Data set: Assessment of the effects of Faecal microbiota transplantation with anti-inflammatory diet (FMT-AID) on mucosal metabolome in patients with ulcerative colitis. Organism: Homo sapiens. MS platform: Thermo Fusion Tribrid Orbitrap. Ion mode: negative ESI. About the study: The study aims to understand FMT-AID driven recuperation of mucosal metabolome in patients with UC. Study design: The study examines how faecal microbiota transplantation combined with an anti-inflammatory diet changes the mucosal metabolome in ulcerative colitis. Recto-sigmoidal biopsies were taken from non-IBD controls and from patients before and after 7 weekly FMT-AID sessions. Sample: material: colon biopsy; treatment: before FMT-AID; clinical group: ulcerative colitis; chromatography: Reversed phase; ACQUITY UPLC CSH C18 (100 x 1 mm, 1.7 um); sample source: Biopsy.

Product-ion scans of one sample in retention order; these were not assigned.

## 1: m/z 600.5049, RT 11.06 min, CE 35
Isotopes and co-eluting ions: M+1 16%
major at m/z 554.5057	61.9878.
moderate at m/z 553.5015	342.2906	341.2879	298.2744	296.2586	284.2660	255.2326	104.9532.
minor at m/z 267.2323	226.2248	225.2208	152.9947.

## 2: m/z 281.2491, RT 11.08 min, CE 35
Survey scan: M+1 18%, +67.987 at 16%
major at m/z 281.2473.
minor at m/z 281.2837	281.2180	281.2109	281.1201.

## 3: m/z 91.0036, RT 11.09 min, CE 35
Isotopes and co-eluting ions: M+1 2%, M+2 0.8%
major at m/z 87.7340	84.6185	77.5079	75.9024	53.2289.

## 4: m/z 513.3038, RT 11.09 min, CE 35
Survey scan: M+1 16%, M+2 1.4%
major at m/z 61.9878.
minor at m/z 433.3123	397.3086	130.9433	100.9328	96.9593	62.9848.

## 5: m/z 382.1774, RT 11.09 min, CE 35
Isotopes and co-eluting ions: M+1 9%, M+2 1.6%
major at m/z 382.1744	117.9279	116.9278.
moderate at m/z 338.1847	101.9331	100.9330	100.9253	99.9252	85.9382	84.9381.
minor at m/z 364.1641	320.1743	297.1515	83.9303.

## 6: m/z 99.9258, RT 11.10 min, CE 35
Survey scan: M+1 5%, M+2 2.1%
major at m/z 99.9251.
moderate at m/z 94.1351	91.2037	69.4983	62.3810	54.1393	52.6701.

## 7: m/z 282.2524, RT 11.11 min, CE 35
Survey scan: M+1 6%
major at m/z 282.2505.
minor at m/z 96.9593.

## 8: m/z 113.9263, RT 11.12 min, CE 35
major at m/z 113.9255	97.9307.
minor at m/z 111.8663	92.6340	86.1579	59.6274	56.2111.

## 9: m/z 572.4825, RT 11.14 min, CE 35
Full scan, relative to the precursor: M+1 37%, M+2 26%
major at m/z 572.4805.
moderate at m/z 536.4995	526.4772	307.2632	280.2626	256.2347	255.2320	152.9947	100.9329	78.9584.
minor at m/z 393.9572	256.0367	151.9741	69.9408.

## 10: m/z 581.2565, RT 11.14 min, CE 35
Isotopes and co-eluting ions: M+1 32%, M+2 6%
major at m/z 130.9434	100.9330.
moderate at m/z 535.4899	534.4869	280.2633.
minor at m/z 237.2213	235.2057.

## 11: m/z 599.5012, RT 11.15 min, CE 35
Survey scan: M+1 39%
major at m/z 553.5005	61.9878.
moderate at m/z 341.2874	283.2630	225.2213.
minor at m/z 552.4979	505.4795	340.2838	297.2615	296.2580	253.2161	241.0108	226.2247	152.9950.

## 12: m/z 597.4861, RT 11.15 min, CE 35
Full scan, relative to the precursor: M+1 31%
major at m/z 61.9878.
moderate at m/z 551.4848	281.2474	152.9949.
minor at m/z 241.0109	78.9584.

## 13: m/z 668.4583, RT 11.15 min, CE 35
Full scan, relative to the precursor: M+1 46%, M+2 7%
major at m/z 130.9434	100.9330.
minor at m/z 131.9433	102.9313	101.9331.

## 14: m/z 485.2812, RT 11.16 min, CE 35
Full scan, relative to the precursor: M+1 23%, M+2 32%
major at m/z 349.2343	281.2473	116.9278	100.9330.
moderate at m/z 112.9849	96.9595.
minor at m/z 255.2321	197.0211	99.9250.

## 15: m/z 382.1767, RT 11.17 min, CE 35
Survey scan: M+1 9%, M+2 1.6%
major at m/z 382.1744	116.9278.
moderate at m/z 338.1846	117.9279	101.9331	100.9329	99.9251	85.9382	84.9381.
minor at m/z 364.1638	320.1742	297.1513	100.9253.

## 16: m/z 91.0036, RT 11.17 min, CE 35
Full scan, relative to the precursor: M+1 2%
major at m/z 87.6542	79.9972	67.2580	59.5610	52.8282.

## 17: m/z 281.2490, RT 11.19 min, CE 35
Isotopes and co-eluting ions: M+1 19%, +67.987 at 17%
major at m/z 281.2472.
minor at m/z 281.2837	281.2180	281.2109	281.1203.

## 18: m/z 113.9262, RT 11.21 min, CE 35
major at m/z 113.9255	97.9307.
minor at m/z 85.1172	81.9356.

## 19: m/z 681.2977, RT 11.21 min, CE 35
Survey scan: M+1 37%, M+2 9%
major at m/z 681.2934	78.9584.
moderate at m/z 653.3002	447.1328	297.1516	100.9329.
minor at m/z 355.1655	325.1828	298.1543	285.1248	281.2472	227.1638	130.9429	116.9275.

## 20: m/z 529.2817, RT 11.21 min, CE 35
major at m/z 332.2660	331.2627.
minor at m/z 288.2764	214.0474	140.0109	78.9584.

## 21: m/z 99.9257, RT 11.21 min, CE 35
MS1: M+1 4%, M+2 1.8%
major at m/z 99.9251.
moderate at m/z 84.3623	81.4595	80.9183	70.2365	55.2156	53.4783.

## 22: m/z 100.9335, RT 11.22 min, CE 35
major at m/z 100.9329.
moderate at m/z 90.8757	83.9303	57.0607.

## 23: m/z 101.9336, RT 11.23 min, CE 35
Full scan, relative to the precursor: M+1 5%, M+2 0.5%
major at m/z 63.6920	62.9811	62.2607	60.2152	54.6300	53.2800	51.1981.

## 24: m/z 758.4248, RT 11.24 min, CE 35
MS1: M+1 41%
major at m/z 61.9878.
minor at m/z 100.9331.

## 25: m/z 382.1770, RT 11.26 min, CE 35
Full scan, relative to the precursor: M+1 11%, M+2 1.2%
major at m/z 382.1743	117.9279	116.9278.
moderate at m/z 338.1848	297.1516	101.9331	100.9330	100.9253	99.9251	85.9382	84.9381.
minor at m/z 364.1642	320.1747.

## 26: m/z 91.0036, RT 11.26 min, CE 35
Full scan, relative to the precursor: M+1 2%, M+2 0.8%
major at m/z 66.0926	65.8115	64.6156.

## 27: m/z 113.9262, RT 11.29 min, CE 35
major at m/z 113.9255	97.9307.
minor at m/z 98.2922	84.5773	81.9355	69.2701	63.5101	59.3277	58.6373	57.2278	56.5865	53.3554.

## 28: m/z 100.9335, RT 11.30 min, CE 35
major at m/z 100.9330.
moderate at m/z 76.9704.

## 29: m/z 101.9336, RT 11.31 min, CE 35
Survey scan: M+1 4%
major at m/z 80.5303	80.2905	74.6857	69.5166	65.1307	57.2192.

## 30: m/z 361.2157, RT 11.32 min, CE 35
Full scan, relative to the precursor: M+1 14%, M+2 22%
major at m/z 330.0309	297.2417	293.1775	286.0192	270.9969	236.1038	221.1528	202.0694	200.1109	144.8941	84.0834	79.9566.

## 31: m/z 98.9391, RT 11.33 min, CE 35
major at m/z 91.7625	80.7000	77.4757	58.9063	58.2757	55.1934.

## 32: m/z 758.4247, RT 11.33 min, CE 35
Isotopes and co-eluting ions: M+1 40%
major at m/z 61.9878.
moderate at m/z 281.2471	100.9328.
minor at m/z 696.7747	611.2018	361.3103	276.2543	272.0030	223.8923	147.1832	110.9878	104.9094	102.9631	87.8878.

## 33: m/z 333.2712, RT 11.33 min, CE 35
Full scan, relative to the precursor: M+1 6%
major at m/z 333.2691.
moderate at m/z 265.1463	112.9851	96.9595.
minor at m/z 289.2794	148.8196	148.8093	106.9259	78.9583	63.9051.

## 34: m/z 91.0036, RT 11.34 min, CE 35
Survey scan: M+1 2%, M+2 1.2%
major at m/z 64.5682	61.9029	59.5550	57.4437	54.5117.

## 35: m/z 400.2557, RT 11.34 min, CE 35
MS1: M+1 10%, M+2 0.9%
major at m/z 400.2532	332.2660.
minor at m/z 331.2627	288.2766.

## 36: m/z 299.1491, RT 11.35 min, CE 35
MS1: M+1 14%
major at m/z 299.1485	185.0070.
moderate at m/z 185.0160	184.0147.
minor at m/z 271.2270	255.0224	253.2530	237.0296	199.0228	186.0229	186.0147	183.0113	171.9993.

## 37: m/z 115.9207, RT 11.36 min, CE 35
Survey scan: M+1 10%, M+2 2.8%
major at m/z 115.9198	99.9252.

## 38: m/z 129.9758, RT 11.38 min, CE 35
major at m/z 61.9878.
moderate at m/z 98.9384	97.9306.

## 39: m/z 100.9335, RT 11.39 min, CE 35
major at m/z 100.9330.
moderate at m/z 98.0054	83.9300.

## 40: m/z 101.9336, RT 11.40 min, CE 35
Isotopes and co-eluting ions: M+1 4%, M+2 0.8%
major at m/z 80.5797	65.4652	63.5088	60.8980	58.0833	51.5629.

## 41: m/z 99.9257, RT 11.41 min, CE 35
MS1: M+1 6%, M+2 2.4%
major at m/z 99.9251.
moderate at m/z 91.3205	79.4020	78.6197	68.7749	63.4969.
minor at m/z 88.5452	72.3041	63.9410	60.8333	60.8251.

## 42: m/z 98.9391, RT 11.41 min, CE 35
major at m/z 89.4244	88.7787	80.0624	61.1509	53.8260	51.2658.

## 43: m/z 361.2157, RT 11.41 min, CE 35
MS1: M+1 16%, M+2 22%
major at m/z 328.3675	297.1443	293.1767	286.0206	281.1538	272.0050	270.9963	257.2924	221.1532	183.8040	143.1555	142.0967	99.8599	96.9591.

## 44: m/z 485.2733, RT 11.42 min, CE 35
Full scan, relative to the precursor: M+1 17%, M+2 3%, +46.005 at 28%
major at m/z 485.2731	116.9278	100.9329.
minor at m/z 130.9434	99.9252	96.9594.

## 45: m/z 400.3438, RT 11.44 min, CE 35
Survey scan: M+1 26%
major at m/z 332.2658.
moderate at m/z 331.2624	114.9329	98.9384	97.9305.
minor at m/z 395.2655	214.9596	61.9681	50.9372.

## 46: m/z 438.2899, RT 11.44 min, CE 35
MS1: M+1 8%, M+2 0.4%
major at m/z 438.2873	78.9585.
moderate at m/z 241.2434	240.2402	239.2373	198.0413	197.0406	196.0370	140.0110	80.9627.
minor at m/z 377.2348	152.9949	142.0152	141.0142.

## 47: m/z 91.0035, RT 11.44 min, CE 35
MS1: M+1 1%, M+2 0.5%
major at m/z 75.2378	67.1943	66.2470	65.4308	61.2815	56.9509	55.1041.

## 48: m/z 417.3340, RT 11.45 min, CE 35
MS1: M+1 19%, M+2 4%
major at m/z 61.9878.
moderate at m/z 281.2474.

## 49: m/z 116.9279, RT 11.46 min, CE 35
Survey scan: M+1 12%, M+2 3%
major at m/z 116.9277	100.9253	99.9251.

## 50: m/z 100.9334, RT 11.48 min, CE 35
major at m/z 100.9329	83.9303.
moderate at m/z 96.9119.

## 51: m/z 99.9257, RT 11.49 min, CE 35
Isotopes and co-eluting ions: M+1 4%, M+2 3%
major at m/z 99.9251.
minor at m/z 88.3091	85.7379	66.7243	63.7114	58.1680	55.0488.

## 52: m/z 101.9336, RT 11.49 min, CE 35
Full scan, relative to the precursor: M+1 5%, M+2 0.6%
major at m/z 101.9329	97.4292	81.9442	76.5448	75.9443	60.7238	58.3974	57.6770	51.5969.

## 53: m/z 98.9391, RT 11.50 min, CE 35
major at m/z 96.4998	94.6261	91.2439	84.3716	73.1595	67.2242	57.5819.

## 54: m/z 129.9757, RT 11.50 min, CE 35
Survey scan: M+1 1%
major at m/z 61.9878.
moderate at m/z 98.9387.
minor at m/z 97.9305	66.0407.

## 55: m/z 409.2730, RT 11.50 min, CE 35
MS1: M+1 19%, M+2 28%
major at m/z 409.2678	363.3246	341.1772	313.1853	152.9948	110.9845	100.9329	78.9584.
moderate at m/z 325.1827	285.1901	263.9308	255.2313	137.8324	130.9432.

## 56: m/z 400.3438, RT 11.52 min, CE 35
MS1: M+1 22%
major at m/z 332.2658.
moderate at m/z 311.6925	300.3654	242.1849	186.9674	163.1364	127.8254	108.0447.

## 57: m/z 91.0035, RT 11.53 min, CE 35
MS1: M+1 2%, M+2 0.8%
major at m/z 80.5593	74.0587	70.1567	61.8679	57.3099	55.3369.

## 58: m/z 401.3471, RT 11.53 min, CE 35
major at m/z 116.9278	100.9329	99.9251.
moderate at m/z 383.1303	365.1196	127.9561	112.9848	84.9381	83.9301.
minor at m/z 292.0396	265.2521	253.0162	126.9485	96.9593.

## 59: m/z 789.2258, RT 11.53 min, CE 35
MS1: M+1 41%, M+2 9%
major at m/z 130.9434	100.9330.

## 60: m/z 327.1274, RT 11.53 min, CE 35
major at m/z 299.2577.
moderate at m/z 327.1259	281.2472	185.0070	116.9278.
minor at m/z 183.0113	174.9551	102.9482	100.9330	84.9380.

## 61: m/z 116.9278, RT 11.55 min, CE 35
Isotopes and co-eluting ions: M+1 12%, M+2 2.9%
major at m/z 116.9277	100.9253	99.9251.

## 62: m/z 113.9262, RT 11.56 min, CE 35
major at m/z 113.9255	97.9307.
minor at m/z 98.0232	62.8522	57.4613	56.3175	55.3132.

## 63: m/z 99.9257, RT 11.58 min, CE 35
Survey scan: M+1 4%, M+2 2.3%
major at m/z 99.9252.
moderate at m/z 81.0672.

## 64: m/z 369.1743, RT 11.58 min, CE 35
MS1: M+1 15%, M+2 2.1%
major at m/z 369.1721	116.9278.
moderate at m/z 325.1823	301.2156	100.9329	99.9251	84.9381.
minor at m/z 311.1665	307.1722	257.2262	164.9262	83.9301.

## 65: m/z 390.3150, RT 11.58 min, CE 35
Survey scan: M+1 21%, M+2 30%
major at m/z 342.3948	310.2701	229.8337	169.1458	134.9390	116.8949	88.1028.

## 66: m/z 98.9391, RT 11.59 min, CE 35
major at m/z 85.1244	74.7547	73.1491	68.1485	67.1976	56.6452.

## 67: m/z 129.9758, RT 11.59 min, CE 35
major at m/z 61.9878.
moderate at m/z 98.9384	97.9306.
minor at m/z 124.9361	73.1050	53.0694.

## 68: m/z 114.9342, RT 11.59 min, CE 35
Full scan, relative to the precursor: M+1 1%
major at m/z 114.9333	97.9307.
moderate at m/z 85.9473	62.8933.

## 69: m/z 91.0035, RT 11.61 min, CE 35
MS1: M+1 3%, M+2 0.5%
major at m/z 72.5827	67.0097	63.4830	62.8775	59.7435	58.3559	55.7505	53.9495.

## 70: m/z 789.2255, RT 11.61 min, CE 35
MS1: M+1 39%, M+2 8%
major at m/z 130.9434	100.9330.

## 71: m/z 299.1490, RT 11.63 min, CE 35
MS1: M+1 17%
major at m/z 299.1483	185.0069.
moderate at m/z 255.0219	186.0148	185.0162	184.0145.
minor at m/z 271.2254	267.8260	199.0223	186.0232	183.0111	171.9991	148.8084	116.9278.

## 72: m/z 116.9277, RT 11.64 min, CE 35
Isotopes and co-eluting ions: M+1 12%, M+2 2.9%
major at m/z 116.9277	99.9251.
moderate at m/z 100.9253.

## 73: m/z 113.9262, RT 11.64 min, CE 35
major at m/z 113.9255	97.9307.
minor at m/z 110.7886	87.5525	77.3198	68.7734	68.1993	55.2806.

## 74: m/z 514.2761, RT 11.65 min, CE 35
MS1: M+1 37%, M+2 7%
major at m/z 514.2742	488.2940	101.9408	83.9303.
moderate at m/z 470.2828	145.9305	130.9434	129.9356	100.9329	99.9252	85.9459.
minor at m/z 502.3103	116.9277	84.9381.

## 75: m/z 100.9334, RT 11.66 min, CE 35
major at m/z 100.9329.
moderate at m/z 96.9750.

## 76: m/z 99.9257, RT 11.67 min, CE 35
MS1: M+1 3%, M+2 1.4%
major at m/z 99.9251.
moderate at m/z 96.9086	89.4143	82.3698	82.1191	79.3603	61.6251	57.2251	55.9001.

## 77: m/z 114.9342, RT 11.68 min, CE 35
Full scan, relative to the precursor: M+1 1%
major at m/z 114.9333	97.9307.
moderate at m/z 87.4521	61.0317	59.4791	54.8234	54.5437.

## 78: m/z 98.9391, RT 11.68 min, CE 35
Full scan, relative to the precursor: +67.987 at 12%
major at m/z 91.8558	76.3080	67.7070	62.1971	58.1568	57.5495	52.0351.

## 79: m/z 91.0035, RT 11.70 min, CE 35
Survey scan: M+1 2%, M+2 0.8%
major at m/z 83.2319	72.5270	71.2090	63.9327	61.8095	59.4791	54.3490	51.8285	50.5069.

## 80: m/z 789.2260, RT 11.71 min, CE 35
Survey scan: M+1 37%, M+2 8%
major at m/z 130.9434	100.9330.
minor at m/z 115.9199.

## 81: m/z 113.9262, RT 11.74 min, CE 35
major at m/z 113.9254	97.9306.
moderate at m/z 88.6822	88.6741	87.3975	74.4676	70.5750	67.0851	66.6569	64.4708	63.1390	55.6625.

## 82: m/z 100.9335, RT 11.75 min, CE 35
major at m/z 100.9329	97.1141.

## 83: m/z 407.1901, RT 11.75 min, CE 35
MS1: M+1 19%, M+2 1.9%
major at m/z 407.1875	116.9278	99.9251.
moderate at m/z 389.1771	339.1983	100.9330	84.9381.
minor at m/z 371.1660	363.1982	345.1871	152.9949.

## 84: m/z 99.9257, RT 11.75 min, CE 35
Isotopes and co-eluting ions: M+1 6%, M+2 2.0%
major at m/z 99.9251.
moderate at m/z 89.8886	78.3365	68.1594	63.6508	60.8002	55.5522	54.5039	52.9802.

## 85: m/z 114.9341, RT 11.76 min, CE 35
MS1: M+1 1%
major at m/z 114.9332	97.9306.
moderate at m/z 98.8261	73.3689	70.4702	65.1832	52.2976.

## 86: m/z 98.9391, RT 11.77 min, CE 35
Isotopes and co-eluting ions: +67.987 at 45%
major at m/z 97.3643	95.6239	90.9153	90.6552	57.1615	52.1492.

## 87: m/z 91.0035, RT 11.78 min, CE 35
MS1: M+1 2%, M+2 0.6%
major at m/z 76.4312	64.5163	57.2724	51.5399	51.4300	50.0746.

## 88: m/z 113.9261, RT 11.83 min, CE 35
major at m/z 113.9256	97.9307.
moderate at m/z 53.9238	53.0113.

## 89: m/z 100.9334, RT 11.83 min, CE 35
major at m/z 100.9329	52.9114.

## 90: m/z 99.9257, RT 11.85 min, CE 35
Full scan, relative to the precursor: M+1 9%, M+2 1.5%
major at m/z 99.9251.
moderate at m/z 70.0007	65.5704	61.1424	57.4817	53.0511.

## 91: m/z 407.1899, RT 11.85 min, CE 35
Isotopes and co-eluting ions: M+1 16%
major at m/z 407.1877	339.1982	116.9277	100.9329	99.9251.
moderate at m/z 389.1778	152.9946	84.9380	78.9582.
minor at m/z 311.1661	239.1855	214.0300	110.9842	55.0047.
